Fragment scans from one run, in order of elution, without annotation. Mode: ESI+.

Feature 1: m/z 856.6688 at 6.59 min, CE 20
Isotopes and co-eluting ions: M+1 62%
mzs: [111.1211,267.2651,715.6530,716.6558,717.6669,856.6766]
intensities: [4,6,100,47,8,7]

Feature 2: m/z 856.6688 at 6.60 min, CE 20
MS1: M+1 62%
mzs: [109.1024,133.0987,429.3335,715.6570,716.6505,717.6621,856.6681]
intensities: [4,9,5,100,54,32,5]

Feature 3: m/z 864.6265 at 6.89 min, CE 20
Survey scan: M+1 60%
mzs: [109.0950,121.1034,163.1505,264.0699,266.0845,267.0809,301.1451,320.1272,410.2057,864.6386]
intensities: [7,12,20,73,100,10,9,8,9,9]

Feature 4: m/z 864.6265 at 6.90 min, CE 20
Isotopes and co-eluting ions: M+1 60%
mzs: [121.1034,137.1328,149.1349,206.0688,264.0681,265.0838,266.0853,267.0785,592.3856,864.6359]
intensities: [11,10,13,9,100,9,82,8,32,30]

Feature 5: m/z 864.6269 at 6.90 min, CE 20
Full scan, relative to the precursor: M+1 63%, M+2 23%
mzs: [109.1038,206.0706,264.0579,264.0693,265.0701,266.0843,267.0903,524.3298,565.4148,864.6280]
intensities: [13,9,20,72,18,100,18,11,19,38]

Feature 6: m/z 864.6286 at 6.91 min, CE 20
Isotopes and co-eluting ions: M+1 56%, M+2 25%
mzs: [107.0910,135.1254,231.2113,260.1028,264.0696,265.0715,266.0858,300.1573,456.2495,864.6265]
intensities: [7,9,10,9,87,18,100,8,11,35]

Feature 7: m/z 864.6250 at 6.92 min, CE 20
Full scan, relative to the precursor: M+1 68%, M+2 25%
mzs: [109.0972,206.0674,217.1948,232.0424,264.0720,265.0728,266.0845,267.0837,829.7094,864.6140]
intensities: [11,8,8,14,100,16,93,25,9,25]

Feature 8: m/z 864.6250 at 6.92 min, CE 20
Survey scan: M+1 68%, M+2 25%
mzs: [109.1036,182.0622,217.1992,232.0428,264.0595,264.0707,266.0875,389.1755,524.3098,864.6202]
intensities: [6,7,15,11,21,78,100,7,9,45]

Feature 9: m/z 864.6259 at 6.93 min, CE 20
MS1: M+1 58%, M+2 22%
mzs: [109.1035,264.0667,264.0768,265.0771,266.0848,267.0877,320.1276,328.1718,728.5049,864.6263]
intensities: [8,81,29,26,100,11,10,10,10,39]

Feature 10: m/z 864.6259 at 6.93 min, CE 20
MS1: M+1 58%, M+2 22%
mzs: [109.1041,121.1024,189.1673,232.0362,264.0686,265.0744,266.0840,267.0866,565.4213,864.6193]
intensities: [14,8,10,18,68,13,100,8,8,26]

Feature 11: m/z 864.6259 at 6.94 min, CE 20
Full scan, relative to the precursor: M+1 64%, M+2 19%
mzs: [149.1368,206.0644,264.0681,265.0713,266.0827,267.0862,388.1906,456.2538,832.6161,864.6266]
intensities: [8,9,86,12,100,13,7,11,10,63]

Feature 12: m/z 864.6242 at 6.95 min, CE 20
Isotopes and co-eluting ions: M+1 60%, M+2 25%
mzs: [109.0963,149.1349,163.1517,206.0687,264.0697,265.0718,265.1861,266.0834,267.0926,864.6223]
intensities: [8,8,10,19,91,9,11,100,11,41]

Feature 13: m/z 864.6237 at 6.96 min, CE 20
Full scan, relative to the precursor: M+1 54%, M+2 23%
mzs: [109.1072,177.1654,232.0451,264.0699,265.0730,266.0864,267.0890,559.3637,804.6060,864.6129]
intensities: [7,12,7,51,6,100,18,8,16,13]

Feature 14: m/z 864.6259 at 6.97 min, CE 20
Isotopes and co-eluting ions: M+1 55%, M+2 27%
mzs: [135.1120,206.0685,264.0770,265.0753,266.0526,266.0855,267.0883,320.1177,320.1440,660.3964]
intensities: [27,8,100,7,22,83,11,8,8,11]

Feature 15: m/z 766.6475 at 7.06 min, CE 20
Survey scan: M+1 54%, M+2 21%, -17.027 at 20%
mzs: [109.1040,123.1213,149.1298,151.0729,161.1341,165.0933,175.1598,189.0897,191.1072,229.1990]
intensities: [21,19,20,100,23,19,17,33,58,15]

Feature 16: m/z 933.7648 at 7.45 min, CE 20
mzs: [163.1522,163.8160,571.2460,596.2079,617.5295,807.3922,837.7213,910.0089,933.7520]
intensities: [85,62,100,56,76,53,65,74,53]

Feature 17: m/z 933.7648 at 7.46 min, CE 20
mzs: [109.0999,120.9657,597.4981,644.3481,799.5977]
intensities: [65,58,100,68,97]

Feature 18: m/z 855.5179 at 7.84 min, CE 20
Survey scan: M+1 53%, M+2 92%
mzs: [244.0391,262.2159,309.9979,310.0135,312.0907,380.1591,516.3349,599.5127,841.4747,855.5184]
intensities: [3,3,2,1,2,1,1,3,4,100]

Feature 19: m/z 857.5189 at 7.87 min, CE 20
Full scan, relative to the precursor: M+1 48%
mzs: [133.0884,203.1096,244.0353,246.0308,312.0107,312.0956,313.1045,334.0055,855.5139,857.5212]
intensities: [1,1,3,2,1,2,1,3,19,100]

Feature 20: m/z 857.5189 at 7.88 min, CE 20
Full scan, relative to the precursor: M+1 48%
mzs: [244.0373,246.0324,310.0065,312.0157,312.0882,314.0998,380.0595,855.4731,855.5212,857.5199]
intensities: [2,2,1,2,1,1,2,2,11,100]

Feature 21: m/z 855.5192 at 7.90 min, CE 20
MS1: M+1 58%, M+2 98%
mzs: [244.0397,311.0026,312.0182,312.1086,313.0910,314.0830,314.1099,517.1841,575.7711,855.5190]
intensities: [6,2,3,1,2,1,1,2,1,100]

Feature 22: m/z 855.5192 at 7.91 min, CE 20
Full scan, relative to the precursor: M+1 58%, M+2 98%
mzs: [244.0276,244.0402,246.0371,310.0073,310.0244,314.1054,314.1187,493.0401,575.3851,855.5186]
intensities: [3,5,2,2,2,1,2,1,1,100]

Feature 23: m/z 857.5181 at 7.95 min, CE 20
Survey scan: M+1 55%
mzs: [203.1066,244.0403,246.0426,314.1059,381.1735,497.7994,573.4906,855.4966,855.5275,857.5179]
intensities: [3,2,3,2,2,3,2,9,15,100]

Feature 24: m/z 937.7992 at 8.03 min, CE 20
mzs: [156.0938,376.9254,879.7387,919.7419]
intensities: [54,51,73,100]

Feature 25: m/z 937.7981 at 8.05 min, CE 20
mzs: [339.2277,436.9010,467.3956,549.2372,565.0950,630.2451,641.5419,810.2379,851.5437,918.7564]
intensities: [54,43,46,43,60,68,94,40,52,100]

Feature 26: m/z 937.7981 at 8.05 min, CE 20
mzs: [138.1367,263.1875,414.3355,632.2386,723.5000,737.4064,872.5734,892.7666,921.7454]
intensities: [49,51,49,76,68,51,51,65,100]

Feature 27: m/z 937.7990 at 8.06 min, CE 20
mzs: [319.1334,320.9658,359.2711,439.4839,513.2202,606.5259,614.2083,625.5114,861.7072,918.7495]
intensities: [49,100,39,49,45,41,39,43,39,65]

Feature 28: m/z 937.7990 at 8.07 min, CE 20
mzs: [184.0668,468.3526,614.2162,663.5807,750.5740,830.6866,918.7504,921.7466,935.7100]
intensities: [35,35,100,51,46,49,54,37,32]

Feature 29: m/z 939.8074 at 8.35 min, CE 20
mzs: [255.2206,261.2155,298.2225,464.7183,588.7791,599.4679,642.5240,922.8156,937.8041,939.7999]
intensities: [27,47,29,56,29,100,30,66,34,97]

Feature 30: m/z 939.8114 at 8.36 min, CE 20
mzs: [152.1211,184.0635,243.1302,339.2794,488.1353,772.9193,937.7000]
intensities: [65,27,54,66,56,100,25]

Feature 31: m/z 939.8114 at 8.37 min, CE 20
mzs: [109.0999,177.0945,253.1231,273.2236,479.4300,614.2592,628.5172,661.2464,908.5472]
intensities: [83,66,72,66,62,66,100,83,62]

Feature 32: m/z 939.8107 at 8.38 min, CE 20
mzs: [277.2594,295.2276,337.2808,409.3631,552.6758,592.5548,601.0529,626.5038,922.4131,923.7856]
intensities: [30,25,24,35,100,33,41,25,33,25]

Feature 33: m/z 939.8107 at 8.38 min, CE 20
mzs: [134.0995,368.3377,387.1205,389.2924,531.4375,604.5229,613.5137,793.5093,827.3405,923.5641]
intensities: [23,81,44,29,29,31,35,100,23,34]

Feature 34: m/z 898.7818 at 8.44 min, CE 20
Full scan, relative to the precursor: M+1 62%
mzs: [261.2243,597.4835,599.4937,601.4885,601.5257,602.5085,603.5330,604.5350,881.7642,898.7744]
intensities: [26,100,24,21,62,21,80,39,31,57]

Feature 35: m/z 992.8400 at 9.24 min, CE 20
mzs: [123.1199,135.0769,151.0774,173.1373,179.1710,191.1087,229.1260,255.1801,747.6047,748.6158]
intensities: [34,46,92,34,51,32,31,100,38,35]

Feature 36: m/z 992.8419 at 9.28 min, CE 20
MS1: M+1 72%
mzs: [109.1028,121.1002,123.1166,149.1305,151.0779,177.0998,203.1767,214.1565,321.2603,747.6110]
intensities: [41,23,24,46,100,26,50,30,25,53]

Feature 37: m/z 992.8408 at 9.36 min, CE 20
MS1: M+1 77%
mzs: [109.1046,149.1313,151.0751,163.1541,177.1575,229.1222,231.1430,257.2351,364.2865,747.6106]
intensities: [54,53,100,41,45,47,39,46,47,42]

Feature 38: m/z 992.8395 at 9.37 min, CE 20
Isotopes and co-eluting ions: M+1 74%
mzs: [123.1164,149.1315,151.0782,163.1581,201.1632,229.1263,231.2185,747.5735,747.6065,748.5912]
intensities: [83,50,100,74,86,71,50,82,82,86]

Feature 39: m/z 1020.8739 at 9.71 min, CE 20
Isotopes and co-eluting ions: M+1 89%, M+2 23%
mzs: [109.0986,135.1161,149.1377,151.0770,163.1514,163.1693,185.1269,747.6074,747.6285,748.6029]
intensities: [35,30,19,100,32,25,21,19,41,28]

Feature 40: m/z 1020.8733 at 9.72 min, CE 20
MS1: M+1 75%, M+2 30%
mzs: [109.1001,135.1146,149.1362,151.0739,159.1156,161.1344,191.1121,211.1358,255.1234,301.3306]
intensities: [20,29,26,100,19,37,25,23,28,22]

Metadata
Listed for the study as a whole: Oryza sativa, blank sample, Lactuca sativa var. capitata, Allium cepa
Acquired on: Waters Xevo G2 Q-Tof
Run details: cultivar: Futohetima; tissue: leaf, stem; growth med: soil (promix and vermiculite); organism: Luffa aegyptiaca
Title: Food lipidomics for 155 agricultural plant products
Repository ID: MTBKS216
